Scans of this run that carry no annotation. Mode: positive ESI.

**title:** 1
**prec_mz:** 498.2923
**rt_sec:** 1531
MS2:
481.414 (17)
480.448 (38)
438.464 (10)
366.367 (4)
326.393 (9)
304.325 (14)
217.846 (6)
216.955 (100)
END

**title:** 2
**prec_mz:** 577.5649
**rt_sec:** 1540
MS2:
577.565 (100)
569.194 (100)
568.177 (8)
561.542 (7)
560.659 (30)
559.598 (75)
542.569 (12)
517.486 (24)
503.525 (10)
436.476 (17)
360.177 (8)
308.322 (46)
296.324 (82)
282.254 (10)
END

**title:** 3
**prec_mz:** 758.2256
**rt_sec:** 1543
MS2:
415.036 (51)
359.029 (54)
355.070 (41)
344.976 (19)
341.017 (77)
299.062 (84)
285.010 (16)
281.051 (92)
239.094 (13)
225.043 (30)
221.084 (52)
184.073 (100)
149.045 (64)
147.066 (24)
END

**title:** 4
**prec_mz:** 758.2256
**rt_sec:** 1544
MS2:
741.432 (7)
503.131 (100)
429.109 (63)
415.014 (9)
355.081 (13)
340.995 (17)
299.007 (17)
281.000 (63)
265.033 (4)
221.082 (6)
184.000 (12)
END

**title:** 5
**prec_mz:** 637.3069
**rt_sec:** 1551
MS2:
637.301 (28)
581.242 (100)
525.180 (22)
393.086 (6)
END

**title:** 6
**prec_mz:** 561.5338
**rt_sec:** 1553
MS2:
561.529 (32)
545.609 (8)
544.630 (100)
543.608 (21)
527.563 (8)
526.631 (28)
509.718 (4)
503.616 (5)
501.429 (4)
475.999 (5)
473.503 (4)
292.353 (13)
282.302 (28)
263.234 (8)
END

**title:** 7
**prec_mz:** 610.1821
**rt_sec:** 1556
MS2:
415.036 (11)
400.984 (10)
355.070 (100)
299.062 (10)
285.009 (10)
281.051 (16)
266.999 (6)
239.095 (7)
221.084 (23)
149.045 (9)
END

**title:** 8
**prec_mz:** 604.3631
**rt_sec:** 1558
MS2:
587.544 (50)
586.601 (71)
569.506 (18)
546.460 (100)
545.433 (29)
386.265 (76)
385.263 (79)
384.306 (48)
323.265 (16)
322.310 (27)
320.689 (18)
242.190 (16)
167.954 (20)
165.990 (37)
END

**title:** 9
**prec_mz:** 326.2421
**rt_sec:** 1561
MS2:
309.334 (19)
308.330 (100)
290.178 (5)
267.214 (7)
251.080 (44)
175.029 (5)
88.065 (17)
END

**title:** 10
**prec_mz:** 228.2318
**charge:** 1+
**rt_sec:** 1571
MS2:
211.185 (100)
210.215 (16)
193.125 (88)
175.130 (40)
END

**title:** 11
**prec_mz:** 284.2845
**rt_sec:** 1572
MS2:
267.240 (100)
266.304 (19)
249.257 (54)
248.250 (11)
247.268 (6)
END

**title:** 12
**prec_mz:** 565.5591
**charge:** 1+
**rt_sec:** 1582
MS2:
548.452 (7)
547.516 (9)
296.246 (100)
284.336 (19)
283.304 (31)
282.231 (30)
270.237 (39)
END

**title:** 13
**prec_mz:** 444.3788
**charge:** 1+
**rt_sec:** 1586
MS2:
429.487 (5)
365.304 (16)
311.294 (100)
242.279 (5)
176.992 (98)
167.203 (5)
130.068 (6)
120.966 (15)
94.930 (5)
END

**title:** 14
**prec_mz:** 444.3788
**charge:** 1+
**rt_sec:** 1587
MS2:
429.144 (100)
427.423 (18)
399.412 (8)
365.378 (8)
359.277 (5)
326.282 (6)
311.344 (33)
177.009 (29)
END

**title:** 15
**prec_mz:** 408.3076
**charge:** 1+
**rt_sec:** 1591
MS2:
406.481 (25)
391.350 (19)
390.369 (41)
363.261 (100)
362.315 (50)
348.118 (13)
326.333 (8)
294.172 (9)
266.222 (48)
250.122 (65)
249.183 (15)
222.226 (12)
221.150 (70)
220.092 (17)
END

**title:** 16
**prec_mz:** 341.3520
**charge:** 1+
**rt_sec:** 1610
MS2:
341.354 (100)
334.242 (5)
332.278 (6)
325.984 (18)
324.986 (42)
323.316 (9)
283.281 (8)
271.285 (7)
202.226 (5)
128.953 (34)
101.013 (5)
95.085 (10)
END

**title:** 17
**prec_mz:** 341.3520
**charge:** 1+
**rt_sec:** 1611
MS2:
326.091 (6)
325.104 (24)
324.360 (57)
323.312 (100)
295.221 (6)
285.254 (9)
283.217 (7)
282.193 (12)
269.331 (6)
257.222 (9)
253.181 (5)
215.196 (6)
183.079 (5)
109.074 (10)
END

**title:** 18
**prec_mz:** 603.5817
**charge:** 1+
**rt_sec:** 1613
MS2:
586.558 (6)
585.523 (13)
545.563 (11)
308.311 (100)
296.368 (42)
291.324 (13)
273.296 (7)
184.115 (4)
END

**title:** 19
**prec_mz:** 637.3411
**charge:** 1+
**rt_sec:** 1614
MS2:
637.343 (97)
581.284 (96)
581.207 (8)
525.222 (24)
525.153 (4)
393.087 (4)
353.188 (100)
297.125 (12)
241.063 (7)
165.031 (14)
END

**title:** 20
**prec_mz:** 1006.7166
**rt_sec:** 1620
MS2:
659.590 (57)
645.501 (30)
641.564 (99)
627.595 (53)
623.470 (30)
535.491 (36)
531.472 (36)
517.378 (39)
351.196 (65)
333.235 (58)
295.220 (100)
291.197 (79)
277.203 (82)
273.201 (60)
END

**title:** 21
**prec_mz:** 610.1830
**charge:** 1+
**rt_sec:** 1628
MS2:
418.995 (4)
415.037 (10)
400.984 (13)
355.070 (100)
299.062 (14)
285.009 (22)
281.051 (21)
266.999 (11)
239.095 (9)
221.084 (30)
149.045 (14)
147.066 (5)
END

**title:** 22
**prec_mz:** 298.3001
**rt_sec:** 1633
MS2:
281.265 (100)
280.274 (8)
263.254 (45)
261.249 (4)
END

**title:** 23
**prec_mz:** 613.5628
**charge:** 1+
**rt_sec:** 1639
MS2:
597.337 (13)
596.551 (100)
595.669 (17)
580.338 (5)
553.425 (6)
540.426 (4)
502.554 (21)
359.133 (12)
358.120 (59)
357.130 (71)
356.112 (34)
355.212 (20)
282.985 (7)
281.121 (5)
END

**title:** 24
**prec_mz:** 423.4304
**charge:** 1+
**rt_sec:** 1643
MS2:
406.490 (10)
405.440 (52)
363.349 (5)
349.349 (11)
141.049 (6)
140.038 (100)
END

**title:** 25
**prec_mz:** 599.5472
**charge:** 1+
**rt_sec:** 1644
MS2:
592.068 (16)
582.554 (82)
581.574 (100)
556.576 (17)
555.358 (25)
547.773 (16)
542.789 (19)
541.687 (20)
539.553 (18)
517.404 (17)
515.369 (30)
514.464 (17)
469.480 (24)
441.190 (18)
END

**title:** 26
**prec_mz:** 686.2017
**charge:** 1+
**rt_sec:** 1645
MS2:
431.086 (44)
429.088 (27)
361.026 (70)
360.029 (36)
359.028 (55)
357.068 (58)
356.070 (28)
355.070 (47)
343.015 (100)
342.018 (50)
341.017 (74)
225.043 (32)
221.084 (63)
149.045 (51)
END

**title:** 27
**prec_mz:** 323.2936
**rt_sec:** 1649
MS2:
323.292 (100)
305.284 (33)
277.289 (32)
165.163 (21)
155.107 (25)
151.148 (40)
141.091 (19)
137.132 (38)
137.096 (20)
127.075 (18)
123.117 (40)
113.059 (57)
109.101 (38)
95.085 (26)
END

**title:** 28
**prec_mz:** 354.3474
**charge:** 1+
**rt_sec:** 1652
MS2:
354.348 (100)
337.272 (20)
336.316 (48)
324.322 (3)
319.300 (3)
294.194 (3)
285.030 (7)
267.157 (17)
208.211 (3)
193.170 (3)
175.084 (17)
137.048 (4)
102.994 (17)
97.126 (3)
END

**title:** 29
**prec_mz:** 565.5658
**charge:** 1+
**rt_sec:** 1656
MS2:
547.504 (4)
296.293 (100)
284.257 (10)
282.326 (4)
270.270 (14)
END

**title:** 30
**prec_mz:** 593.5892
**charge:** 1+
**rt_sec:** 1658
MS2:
585.146 (23)
576.635 (5)
575.603 (12)
510.421 (14)
298.287 (100)
297.299 (88)
296.272 (62)
280.303 (5)
END

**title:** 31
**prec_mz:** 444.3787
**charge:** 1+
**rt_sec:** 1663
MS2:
426.430 (85)
420.939 (22)
388.208 (23)
311.293 (80)
300.326 (100)
280.937 (17)
279.097 (21)
254.749 (18)
239.273 (23)
128.953 (40)
109.101 (30)
90.119 (18)
END

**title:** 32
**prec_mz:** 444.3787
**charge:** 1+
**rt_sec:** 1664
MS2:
429.108 (100)
427.348 (47)
426.522 (91)
414.227 (9)
399.391 (15)
388.395 (29)
385.390 (10)
360.199 (21)
344.250 (15)
340.284 (16)
311.353 (53)
300.338 (57)
282.308 (12)
217.047 (11)
END

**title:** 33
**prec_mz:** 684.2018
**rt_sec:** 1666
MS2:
429.089 (19)
400.985 (18)
359.029 (82)
355.070 (54)
341.018 (100)
299.062 (14)
285.010 (23)
281.051 (20)
266.999 (12)
239.095 (16)
225.043 (30)
221.085 (46)
149.045 (36)
147.066 (12)
END

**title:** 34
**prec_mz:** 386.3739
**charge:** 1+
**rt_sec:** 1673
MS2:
368.389 (100)
350.378 (16)
325.329 (10)
300.327 (4)
END

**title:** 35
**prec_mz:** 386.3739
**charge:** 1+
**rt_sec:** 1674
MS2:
369.322 (32)
368.362 (100)
325.363 (16)
END

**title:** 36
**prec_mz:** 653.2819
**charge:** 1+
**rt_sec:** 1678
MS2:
653.283 (43)
597.219 (100)
541.157 (54)
409.063 (15)
329.097 (14)
END

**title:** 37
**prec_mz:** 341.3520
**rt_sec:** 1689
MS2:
324.986 (23)
323.310 (9)
323.098 (7)
296.298 (9)
295.134 (7)
251.940 (7)
234.918 (17)
128.953 (100)
123.116 (9)
117.913 (7)
END

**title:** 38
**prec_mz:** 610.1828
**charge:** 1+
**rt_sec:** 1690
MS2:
418.993 (5)
415.037 (9)
400.985 (13)
355.070 (100)
299.062 (13)
285.010 (19)
281.051 (20)
266.999 (10)
239.095 (10)
221.084 (30)
149.045 (13)
END

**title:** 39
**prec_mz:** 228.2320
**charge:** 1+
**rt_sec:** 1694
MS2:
211.158 (100)
210.206 (34)
193.109 (76)
182.890 (4)
175.130 (25)
170.109 (6)
130.162 (6)
128.151 (4)
116.123 (7)
115.017 (6)
88.083 (18)
END

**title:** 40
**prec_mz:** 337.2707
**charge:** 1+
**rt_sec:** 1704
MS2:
319.386 (100)
307.384 (68)
301.269 (42)
283.243 (43)
281.305 (10)
279.201 (11)
277.263 (14)
264.304 (9)
263.305 (11)
225.186 (9)
151.159 (9)
111.039 (10)
109.079 (9)
99.058 (9)
END

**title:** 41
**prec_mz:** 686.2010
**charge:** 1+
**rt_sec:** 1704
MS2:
431.088 (47)
429.088 (22)
361.026 (71)
360.029 (30)
359.028 (61)
357.068 (68)
356.070 (28)
355.070 (50)
343.015 (100)
342.018 (45)
341.017 (88)
225.042 (34)
221.084 (58)
149.045 (48)
END

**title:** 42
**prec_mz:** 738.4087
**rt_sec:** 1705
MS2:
738.407 (100)
548.273 (42)
530.265 (2)
213.125 (23)
191.143 (5)
END

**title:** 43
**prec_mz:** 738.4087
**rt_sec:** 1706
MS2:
720.560 (9)
653.504 (6)
549.430 (16)
548.349 (100)
532.425 (6)
530.468 (7)
213.130 (6)
END

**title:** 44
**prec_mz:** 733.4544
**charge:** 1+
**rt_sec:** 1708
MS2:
724.316 (13)
716.536 (100)
715.648 (69)
698.606 (59)
697.911 (23)
677.505 (13)
675.400 (24)
673.476 (46)
649.351 (22)
648.290 (19)
592.933 (19)
453.351 (16)
386.316 (17)
184.073 (94)
END

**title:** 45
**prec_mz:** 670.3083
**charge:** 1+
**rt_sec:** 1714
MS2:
653.416 (100)
652.504 (25)
634.493 (5)
625.629 (4)
614.539 (11)
612.652 (11)
610.334 (6)
605.007 (5)
529.611 (6)
355.373 (4)
298.173 (4)
171.982 (4)
END

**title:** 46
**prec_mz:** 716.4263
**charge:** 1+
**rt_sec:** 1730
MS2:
699.595 (17)
672.384 (8)
660.375 (46)
631.038 (6)
604.172 (11)
548.278 (54)
546.892 (8)
510.530 (6)
508.304 (13)
410.222 (100)
285.240 (10)
207.034 (57)
191.026 (11)
165.004 (8)
END

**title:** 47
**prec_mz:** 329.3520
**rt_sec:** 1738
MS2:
311.314 (19)
301.329 (48)
299.315 (18)
226.886 (15)
209.095 (11)
201.192 (8)
195.037 (19)
176.990 (14)
174.992 (28)
150.094 (9)
128.954 (16)
105.949 (10)
98.984 (100)
END

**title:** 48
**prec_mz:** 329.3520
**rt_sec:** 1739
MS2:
313.289 (16)
312.330 (62)
311.210 (99)
270.097 (12)
269.177 (13)
257.172 (18)
255.103 (30)
253.075 (100)
251.122 (75)
245.058 (16)
209.149 (18)
175.052 (27)
147.053 (12)
136.982 (13)
END

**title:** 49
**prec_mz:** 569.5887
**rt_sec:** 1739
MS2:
286.301 (52)
285.298 (100)
284.294 (52)
164.921 (4)
END

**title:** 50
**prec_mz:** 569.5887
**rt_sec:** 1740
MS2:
286.271 (56)
285.295 (100)
284.296 (58)
END

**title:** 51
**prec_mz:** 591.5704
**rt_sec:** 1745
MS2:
574.600 (13)
573.578 (21)
533.495 (5)
531.625 (7)
308.306 (51)
307.313 (100)
306.301 (54)
284.320 (7)
184.084 (4)
END

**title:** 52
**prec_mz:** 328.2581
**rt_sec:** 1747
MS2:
311.281 (20)
310.339 (79)
300.337 (100)
298.324 (15)
253.042 (10)
250.959 (8)
END

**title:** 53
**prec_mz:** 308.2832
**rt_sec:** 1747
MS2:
291.268 (100)
290.175 (13)
273.258 (75)
243.194 (9)
212.201 (12)
177.128 (9)
146.897 (8)
135.116 (13)
111.988 (9)
END

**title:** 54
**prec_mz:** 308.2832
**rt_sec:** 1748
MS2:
291.224 (100)
290.247 (22)
273.252 (40)
249.168 (8)
170.156 (7)
147.091 (4)
END

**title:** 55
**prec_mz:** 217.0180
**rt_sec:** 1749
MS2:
200.129 (7)
199.159 (78)
189.166 (9)
175.133 (15)
173.145 (67)
158.040 (9)
157.062 (87)
155.106 (100)
133.162 (9)
130.016 (8)
129.119 (8)
111.073 (5)
END

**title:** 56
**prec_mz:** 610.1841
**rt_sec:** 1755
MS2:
415.036 (11)
400.984 (10)
355.070 (100)
311.294 (9)
299.062 (10)
285.010 (9)
281.051 (15)
266.999 (6)
239.095 (8)
221.084 (26)
149.045 (10)
END

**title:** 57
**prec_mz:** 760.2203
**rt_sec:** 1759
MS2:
743.464 (7)
742.791 (9)
675.838 (5)
505.159 (45)
504.153 (12)
503.182 (16)
431.134 (13)
430.196 (6)
429.188 (10)
343.220 (5)
283.087 (17)
282.067 (14)
281.050 (27)
184.066 (100)
END

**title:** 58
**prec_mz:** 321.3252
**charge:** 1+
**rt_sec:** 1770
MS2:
305.372 (100)
304.308 (24)
287.299 (34)
277.106 (21)
265.302 (22)
263.249 (41)
261.213 (35)
209.046 (22)
181.079 (21)
177.133 (23)
163.141 (40)
149.140 (28)
139.090 (25)
137.152 (21)
END

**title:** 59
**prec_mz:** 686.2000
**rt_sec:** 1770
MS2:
431.086 (100)
430.090 (32)
429.087 (48)
361.026 (59)
360.028 (39)
359.029 (46)
357.067 (73)
356.071 (33)
355.069 (71)
343.015 (74)
342.018 (41)
341.017 (80)
225.043 (34)
221.084 (51)
END

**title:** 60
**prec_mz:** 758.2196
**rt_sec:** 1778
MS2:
503.108 (16)
429.088 (37)
415.037 (63)
359.028 (43)
355.070 (54)
341.017 (60)
299.062 (71)
281.051 (100)
239.095 (17)
225.043 (19)
221.084 (44)
184.073 (65)
149.045 (45)
147.066 (14)
END

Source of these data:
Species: Homo sapiens
Mass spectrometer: LTQ Orbitrap Velos
Method: lipidomics, positive mode
Treatment: MERS-CoV delta16 mutant infection
Time: 12 hours
Material: Calu-3 2B4 cells
Project: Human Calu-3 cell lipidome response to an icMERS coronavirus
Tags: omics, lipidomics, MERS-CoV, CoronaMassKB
